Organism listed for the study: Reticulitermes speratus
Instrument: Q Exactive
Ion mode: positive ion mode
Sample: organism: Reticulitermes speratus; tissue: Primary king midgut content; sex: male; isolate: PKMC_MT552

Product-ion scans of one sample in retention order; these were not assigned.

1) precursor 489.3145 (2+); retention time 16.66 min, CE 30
strong (>30%): 89.0606 133.0864 177.1127
medium (5-30%): 73.0292 80.0553 87.0446 91.5960 102.0682 107.0706 124.5829 149.1174 175.0969 639.6830
weak (<5%): 91.5908 99.7854 124.0809 131.0715 199.1283 221.1388 707.6531 818.1707

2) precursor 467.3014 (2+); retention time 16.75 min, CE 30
strong (>30%): 89.0605 133.0864
medium (5-30%): 73.0292 73.0653 80.0551 87.0446 91.5930 102.0681 107.0708 124.0812 134.0901 149.1180 155.0988 177.1123 199.1256 221.1393

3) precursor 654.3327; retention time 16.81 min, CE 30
strong (>30%): 525.1805 581.2443
medium (5-30%): 135.9341 180.8634 189.0244 393.0846 457.9651 582.2462

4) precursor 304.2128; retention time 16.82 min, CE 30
strong (>30%): 69.0707 111.1174
medium (5-30%): 112.1207 199.1696

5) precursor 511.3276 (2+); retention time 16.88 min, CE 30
strong (>30%): 89.0605 133.0866
medium (5-30%): 73.0291 80.0553 87.0446 91.5941 94.0197 94.8240 121.1222 134.9958 149.1179 177.1127 204.9914 221.1384 229.8007 235.8518 256.2632 266.3842 374.7742 431.6387

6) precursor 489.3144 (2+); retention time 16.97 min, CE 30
strong (>30%): 89.0606 133.0863
medium (5-30%): 73.0290 80.0554 87.0446 91.5938 124.0807 131.0708 146.0940 149.1173 177.1126 199.1258
weak (<5%): 90.0635 102.0683 155.0988 155.4609 168.1071 221.1380 241.4529 371.3709 533.7027 719.7314 843.6255

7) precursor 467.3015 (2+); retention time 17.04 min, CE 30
strong (>30%): 89.0605 133.0863 177.1123
medium (5-30%): 73.0291 80.0554 87.0447 91.5907 102.0680 124.0811 134.0898 149.1177 155.1002 221.1391
weak (<5%): 87.0811 115.0758 146.0942 178.1155 563.8027

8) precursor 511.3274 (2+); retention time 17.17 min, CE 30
strong (>30%): 89.0605 133.0862
medium (5-30%): 82.4734 87.0451 91.5938 102.0680 107.0707 177.1129 221.1395 228.7339 390.1996 496.5045 526.0477 899.7760

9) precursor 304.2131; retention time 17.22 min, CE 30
strong (>30%): 69.0707 111.1175
medium (5-30%): 112.1207 199.1697

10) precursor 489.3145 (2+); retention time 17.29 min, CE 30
strong (>30%): 89.0605 133.0862
medium (5-30%): 73.0290 80.0553 87.0447 91.5934 102.0679 107.0707 124.0805 131.0707 134.0894 146.0936 149.1175 155.0991 175.0955 177.1119 221.1392 283.1766
weak (<5%): 216.5353 325.8310 499.6706

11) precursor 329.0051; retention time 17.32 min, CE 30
strong (>30%): 98.9847
medium (5-30%): 159.0421 174.9920 184.9695 208.8837 226.8942 227.0167 236.8787 254.8895 264.8731 282.8834 306.9201 324.9305
weak (<5%): 176.9899

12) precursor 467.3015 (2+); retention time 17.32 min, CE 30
strong (>30%): 89.0606 133.0863 177.1119
medium (5-30%): 73.0291 80.0551 87.0449 91.5911 102.0683 107.0709 124.0812 131.0706 149.1175 199.1260 221.1388 283.1767
weak (<5%): 69.0707 134.0896 155.0988 168.1080 496.9778

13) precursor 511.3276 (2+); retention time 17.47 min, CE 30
strong (>30%): 89.0605 133.0863 177.1124
medium (5-30%): 73.0293 80.0556 87.0448 91.5940 102.0684 149.1174 252.6365 266.6217 315.6536 337.8388 598.1319 602.5903

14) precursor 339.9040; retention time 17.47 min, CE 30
strong (>30%): 53.4285 88.6821 89.2339 91.5909 91.5961 94.6063 139.0729 155.7630 163.5439 231.0258
medium (5-30%): 75.3195

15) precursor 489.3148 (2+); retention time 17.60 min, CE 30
strong (>30%): 89.0606 133.0863
medium (5-30%): 80.0553 87.0446 91.5918 102.0681 107.0709 124.0811 149.1174 155.0996 177.1127 221.1389
weak (<5%): 73.0293 90.0637 131.0706 134.0899 146.0938 189.5084 343.1894 664.1896

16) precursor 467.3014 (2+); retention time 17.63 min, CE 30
strong (>30%): 89.0606 133.0864
medium (5-30%): 73.0290 80.0552 87.0449 91.5923 102.0679 124.0808 149.1177 177.1122 221.1385
weak (<5%): 107.0711 131.0703 134.0891 155.0994

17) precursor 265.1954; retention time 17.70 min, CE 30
strong (>30%): 84.9604 97.0083 127.0732 139.0553 139.0727
medium (5-30%): 59.0500 78.9978 87.0450 90.9775 95.0860 96.0843 102.9708 128.0573 140.0778 145.0179 149.0238 163.0281 170.0132 181.1024 205.0765 225.1027 241.0912

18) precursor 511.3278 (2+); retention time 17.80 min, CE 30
strong (>30%): 89.0606 133.0862 177.1125
medium (5-30%): 73.0292 84.9696 86.6849 87.0446 91.5912 92.8545 102.0680 115.2304 117.0906 126.4436 126.6542 144.0215 146.4640 149.1175 155.0996 180.1485 221.1392 597.2198 600.1595 791.4198 814.6609 966.7411

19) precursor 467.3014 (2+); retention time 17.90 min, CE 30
strong (>30%): 89.0605 133.0863 177.1124
medium (5-30%): 73.0290 87.0448 87.0808 90.0638 91.5920 102.0684 107.0711 124.0812 134.0900 149.1178 155.0995 221.1381
weak (<5%): 80.0552 105.0350 131.0709 146.0937

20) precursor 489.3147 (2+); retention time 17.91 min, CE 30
strong (>30%): 89.0606 133.0864 177.1123
medium (5-30%): 73.0290 87.0448 91.5951 102.0685 107.0707 124.0814 131.0706 149.1179 221.1387
weak (<5%): 90.0638 91.5901 221.0543 294.1246

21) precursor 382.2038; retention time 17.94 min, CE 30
strong (>30%): 90.9772 354.2097
medium (5-30%): 71.0843 248.0256 295.0440 334.7039

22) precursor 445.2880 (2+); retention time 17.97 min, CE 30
strong (>30%): 89.0605 133.0863
medium (5-30%): 69.0706 73.0292 80.0552 87.0448 87.0809 91.0577 91.5947 102.0681 107.0708 121.1226 131.0707 149.1177 177.1126 221.1385 283.1755 359.0308 360.2704 402.3172 539.2922
weak (<5%): 73.0654 80.5568 108.4416 124.0811 199.1269 437.3791 558.5880

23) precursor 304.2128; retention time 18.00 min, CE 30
strong (>30%): 69.0707 111.1174
medium (5-30%): 112.1207 199.1696

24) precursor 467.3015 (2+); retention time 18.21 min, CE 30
strong (>30%): 89.0606 133.0863
medium (5-30%): 73.0291 80.0552 87.0448 91.5917 102.0680 107.0710 124.0813 149.1174 155.0993 177.1121 199.1257 221.1388 283.1769
weak (<5%): 73.0656 134.0900

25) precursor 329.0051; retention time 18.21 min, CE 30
strong (>30%): 98.9847
medium (5-30%): 159.0422 174.9924 184.9697 227.0165 236.8781 264.8732 282.8834 306.9194 324.9313
weak (<5%): 208.8836 226.8942 254.8896

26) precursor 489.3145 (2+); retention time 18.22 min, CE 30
strong (>30%): 89.0606 133.0863
medium (5-30%): 73.0292 80.0550 87.0448 91.5905 91.5963 102.0681 107.0709 146.0944 149.1177 155.0992 159.1655 177.1122 199.1257 221.1396 265.1669 435.5155 457.0206 542.7139
weak (<5%): 94.2863 115.0756 134.0895 159.1020 266.1436 283.1750 437.2431 448.2282

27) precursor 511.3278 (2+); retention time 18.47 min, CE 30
strong (>30%): 89.0606 133.0864 177.1124
medium (5-30%): 73.0290 80.0556 82.5400 87.0451 91.5911 91.5960 96.6162 96.7745 126.0441 147.1543 149.1176 217.2728 221.1367 307.6414 318.4112 384.3866 462.0709 815.0294

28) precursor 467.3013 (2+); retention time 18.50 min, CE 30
strong (>30%): 89.0605 133.0864 177.1126
medium (5-30%): 73.0291 73.0658 87.0446 90.0637 91.5942 102.0681 107.0704 124.0815 134.0897 149.1175 155.0997 175.0963 199.1260 221.1389
weak (<5%): 80.0549 146.0939 164.1049

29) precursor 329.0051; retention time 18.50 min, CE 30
strong (>30%): 98.9848
medium (5-30%): 159.0422 174.9924 184.9693 226.8941 236.8791 264.8727 282.8828 306.9205
weak (<5%): 208.8838 227.0162 254.8888

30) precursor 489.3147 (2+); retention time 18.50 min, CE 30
strong (>30%): 89.0605 133.0864
medium (5-30%): 73.0290 80.0553 87.0447 91.5899 91.5950 102.0681 107.0708 124.0812 131.0706 149.1177 155.0990 177.1120 283.1777 327.2007
weak (<5%): 195.9241 199.1247 338.8304 377.4463

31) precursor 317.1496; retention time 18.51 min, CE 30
strong (>30%): 106.0659 132.0450 150.0553 225.1025 252.9232
medium (5-30%): 82.9447 100.0157 193.1806 208.0388 224.9281 226.1049 236.9280 256.2635 294.9708

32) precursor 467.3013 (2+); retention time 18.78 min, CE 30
strong (>30%): 89.0605 133.0863
medium (5-30%): 73.0291 80.0552 87.0449 91.5914 102.0684 107.0712 124.0812 146.0937 149.1177 177.1123 199.1255
weak (<5%): 134.0900 159.1028 221.1383 283.1755

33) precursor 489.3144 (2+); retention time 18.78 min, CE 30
strong (>30%): 89.0605 133.0863
medium (5-30%): 73.0290 87.0447 91.5929 102.0684 107.0711 124.0806 149.1180 155.0990 177.1124 221.1384
weak (<5%): 80.0556 228.0827 283.1751 855.8693

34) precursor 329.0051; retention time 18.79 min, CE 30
strong (>30%): 98.9847
medium (5-30%): 159.0421 174.9932 184.9700 208.8831 226.8936 227.0167 236.8779 254.8891 264.8735 282.8843 306.9193 324.9308

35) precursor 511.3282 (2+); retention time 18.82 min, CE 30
strong (>30%): 89.0604 91.5929 133.0864
medium (5-30%): 73.0290 78.7299 79.2288 80.0554 102.0678 149.1176 159.7958 177.1127 469.0873 486.7086 600.0868 695.4960 817.4240

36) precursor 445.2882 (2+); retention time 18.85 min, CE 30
strong (>30%): 89.0605 133.0863 177.1125
medium (5-30%): 69.0705 73.0292 80.0552 87.0447 91.0582 91.5934 102.0680 107.0713 124.0809 131.0707 134.0893 149.1180 155.0992 199.1266 221.1404 289.3295 359.0288
weak (<5%): 74.8866 87.0814 90.0633 90.9776 97.4760 111.7311 203.1267 272.9963 302.8782 431.6773

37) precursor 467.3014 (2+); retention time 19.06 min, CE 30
strong (>30%): 89.0606 133.0863
medium (5-30%): 73.0290 80.0554 87.0447 91.5943 102.0683 107.0710 124.0813 149.1171 155.0996 177.1124 199.1254 327.2003
weak (<5%): 90.0638 91.5892 221.1380 552.3184

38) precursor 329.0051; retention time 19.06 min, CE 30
strong (>30%): 98.9847
medium (5-30%): 159.0422 174.9923 184.9694 208.8838 226.8942 227.0167 236.8782 254.8896 264.8733 282.8833 306.9200 324.9302
weak (<5%): 176.9890

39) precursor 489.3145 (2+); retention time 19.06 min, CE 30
strong (>30%): 89.0606 133.0863
medium (5-30%): 73.0290 80.0553 87.0448 91.5911 102.0682 107.0710 124.0810 134.0904 149.1176 155.0993 173.4672 177.1120 209.0044 221.1395
weak (<5%): 90.0637 159.1030 201.6239 256.0404 263.5015 424.8947 480.1513

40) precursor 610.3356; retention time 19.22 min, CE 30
strong (>30%): 73.0475 91.0580 124.0164 142.0266 157.0501 167.0557 187.0603 239.0953 285.0097 355.0708
medium (5-30%): 53.9928 55.0188 64.9151 85.0292 103.0398 133.1048 152.8645 283.7903 299.0622 356.0714
